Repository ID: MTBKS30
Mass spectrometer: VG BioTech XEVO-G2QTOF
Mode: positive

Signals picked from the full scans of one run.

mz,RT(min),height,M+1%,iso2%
747.158,2.49,1.4e2,-,-
219.050,2.50,4.1e2,-,-
692.152,2.50,3.2e2,-,-
274.105,2.50,2.7e2,-,-
212.056,2.50,2.6e2,-,-
113.964,2.50,2.0e2,-,-
196.059,2.50,1.4e2,-,-
449.156,2.50,3.2e2,-,-
321.167,2.50,2.2e2,-,-
239.094,2.50,1.7e2,-,-
171.096,2.50,1.3e2,-,-
515.113,2.51,4.0e2,48,-
273.059,2.51,2.2e2,-,-
662.155,2.51,1.9e2,-,-
456.238,2.51,1.7e2,-,-
676.170,2.51,1.7e2,-,-
147.046,2.51,1.7e2,-,-
397.187,2.51,1.6e2,-,-
186.956,2.52,3.4e2,-,-
705.177,2.52,3.3e2,-,-
397.204,2.52,1.6e2,-,-
151.079,2.52,1.5e2,-,-
127.073,2.52,1.3e2,-,-
417.210,2.52,1.3e2,-,-
332.137,2.52,1.3e2,-,-
158.118,2.53,5.1e2,-,-
182.985,2.53,2.8e2,-,-
677.253,2.53,2.4e2,-,-
194.116,2.53,2.3e2,-,-
156.967,2.53,1.3e2,-,-
402.211,2.53,4.3e2,-,-
154.084,2.54,3.7e2,-,-
186.077,2.54,1.9e2,-,-
139.038,2.54,1.8e2,-,-
153.054,2.54,1.7e2,-,-
154.087,2.54,3.8e2,-,-
209.151,2.54,2.4e2,-,-
402.226,2.54,2.3e2,-,-
235.149,2.54,2.0e2,-,-
178.051,2.54,1.8e2,-,-
213.073,2.54,1.4e2,-,-
449.142,2.55,3.7e2,-,-
689.184,2.55,2.4e2,-,-
295.094,2.55,1.8e2,-,-
169.085,2.55,1.5e2,-,-
295.057,2.55,1.5e2,-,-
281.100,2.56,6.5e2,-,-
295.101,2.56,2.6e2,-,-
121.067,2.56,2.5e2,-,-
418.233,2.56,2.4e2,-,-
169.978,2.56,2.2e2,-,-
199.991,2.56,2.2e2,-,-
273.065,2.56,1.9e2,-,-
693.181,2.56,1.5e2,-,-
235.144,2.57,5.6e2,-,-
135.101,2.57,2.8e2,-,-
692.161,2.57,2.8e2,-,-
155.032,2.57,2.7e2,-,-
187.100,2.57,2.1e2,-,-
182.982,2.57,2.0e2,-,-
693.192,2.57,1.8e2,-,-
188.030,2.57,1.4e2,-,-
365.133,2.57,1.2e2,-,-
518.143,2.60,3.4e2,-,-
306.154,2.60,2.5e2,-,-
197.077,2.60,1.7e2,-,-
181.089,2.60,1.6e2,-,-
169.119,2.60,1.3e2,-,-
128.955,2.60,1.3e2,-,-
342.205,2.61,3.5e2,-,-
341.063,2.61,2.5e2,-,-
111.018,2.61,2.1e2,-,-
333.093,2.61,1.7e2,-,-
747.156,2.61,4.1e2,37,-
171.101,2.61,3.0e2,-,-
115.074,2.61,2.9e2,-,-
708.198,2.61,2.3e2,-,-
273.055,2.61,2.0e2,-,-
327.113,2.61,1.8e2,-,-
235.135,2.61,1.6e2,-,-
531.116,2.61,1.3e2,-,-
167.071,2.61,1.3e2,-,-
325.079,2.61,1.3e2,-,-
209.127,2.61,1.2e2,-,-
240.087,2.62,3.0e2,-,-
474.105,2.63,6.2e2,-,-
499.125,2.63,4.8e2,-,-
273.059,2.63,3.6e2,-,-
710.224,2.63,3.5e2,-,-
516.122,2.63,2.5e2,-,-
337.093,2.63,2.1e2,-,-
323.051,2.63,1.3e2,-,-
182.116,2.63,5.0e2,-,-
659.149,2.63,1.6e2,-,-
426.087,2.63,1.5e2,-,-
363.120,2.63,1.4e2,-,-
224.132,2.64,6.1e2,-,-
726.213,2.64,2.3e2,-,-
363.100,2.64,1.9e2,-,-
117.092,2.64,1.6e2,-,-
660.251,2.65,6.4e2,-,-
707.190,2.65,5.5e2,-,-
711.209,2.65,4.5e2,-,-
193.068,2.65,3.0e2,-,-
660.139,2.65,2.1e2,-,-
221.083,2.65,1.9e2,-,-
154.992,2.65,1.8e2,-,-
129.053,2.65,1.5e2,-,-
454.228,2.65,1.5e2,-,-
723.184,2.65,1.5e2,-,-
477.177,2.65,1.2e2,-,-
179.034,2.66,7.1e2,-,-
137.059,2.66,3.9e2,-,-
151.075,2.66,3.1e2,-,-
490.251,2.66,2.5e2,-,-
133.027,2.67,7.3e2,-,-
762.104,2.67,6.3e2,25,-
495.231,2.67,6.2e2,28,-
490.268,2.67,2.4e2,-,-
871.226,2.67,1.8e2,-,-
325.092,2.69,6.9e2,-,-
125.058,2.69,2.6e2,-,-
307.084,2.69,2.1e2,-,-
153.054,2.69,1.8e2,-,-
1064.291,2.69,1.5e2,-,-
242.143,2.69,1.4e2,-,-
383.073,2.71,5.3e2,-,-
763.121,2.71,3.9e2,-,-
601.086,2.71,3.4e2,-,-
335.076,2.71,3.3e2,-,-
157.049,2.71,1.5e2,-,-
409.023,2.71,1.3e2,-,-
328.125,2.71,1.3e2,-,-
501.138,2.74,2.3e2,-,-
1470.287,2.74,1.4e2,-,-
213.108,2.74,1.2e2,-,-
273.059,2.76,6.0e2,-,-
145.049,2.76,4.8e2,-,-
500.124,2.76,4.5e2,-,-
527.181,2.76,4.1e2,-,-
518.135,2.76,3.9e2,-,-
693.176,2.76,2.5e2,-,-
726.229,2.76,2.1e2,-,-
320.173,2.76,1.8e2,-,-
196.096,2.76,1.7e2,-,-
147.045,2.76,1.6e2,-,-
151.038,2.76,1.3e2,-,-
674.149,2.77,6.0e2,-,-
331.120,2.77,4.0e2,-,-
747.149,2.77,3.4e2,-,-
676.159,2.77,2.9e2,-,-
121.063,2.77,2.8e2,-,-
708.198,2.77,2.6e2,-,-
85.027,2.77,2.3e2,-,-
808.102,2.77,1.7e2,-,-
181.052,2.79,2.7e2,-,-
186.954,2.79,2.4e2,-,-
162.055,2.79,1.6e2,-,-
171.995,2.79,1.6e2,-,-
111.042,2.79,1.2e2,-,-
179.029,2.82,2.9e2,-,-
308.091,2.82,1.9e2,-,-
472.252,2.82,1.8e2,-,-
295.109,2.82,1.6e2,-,-
110.019,2.86,3.7e2,-,-
747.165,2.86,3.4e2,-,-
674.135,2.86,3.2e2,-,-
127.076,2.86,1.8e2,-,-
487.113,2.86,1.8e2,-,-
726.213,2.86,1.7e2,-,-
111.019,2.86,1.7e2,-,-
488.121,2.86,1.6e2,-,-
687.149,2.86,1.5e2,-,-
181.085,2.88,7.2e2,-,-
705.162,2.88,4.0e2,-,-
198.078,2.88,3.5e2,-,-
811.171,2.88,2.9e2,-,-
689.174,2.88,2.4e2,-,-
296.063,2.88,1.5e2,-,-
177.054,2.90,6.5e2,-,-
487.136,2.90,4.4e2,-,-
333.039,2.90,1.6e2,-,-
402.577,2.90,1.4e2,-,-
514.180,2.93,7.4e2,-,-
466.109,2.93,5.6e2,-,-
612.170,2.93,3.3e2,-,-
223.133,2.95,1.9e2,-,-
705.194,2.96,1.6e2,-,-
165.093,2.99,3.6e2,-,-
389.656,2.99,1.8e2,-,-
710.222,2.99,1.7e2,-,-
169.976,2.99,1.6e2,-,-
517.130,3.00,4.8e2,-,-
139.037,3.00,4.3e2,-,-
130.966,3.00,4.0e2,-,-
165.087,3.00,2.1e2,-,-
295.058,3.00,1.9e2,-,-
355.093,3.00,1.6e2,-,-
723.180,3.00,1.4e2,-,-
141.958,3.01,3.5e2,-,-
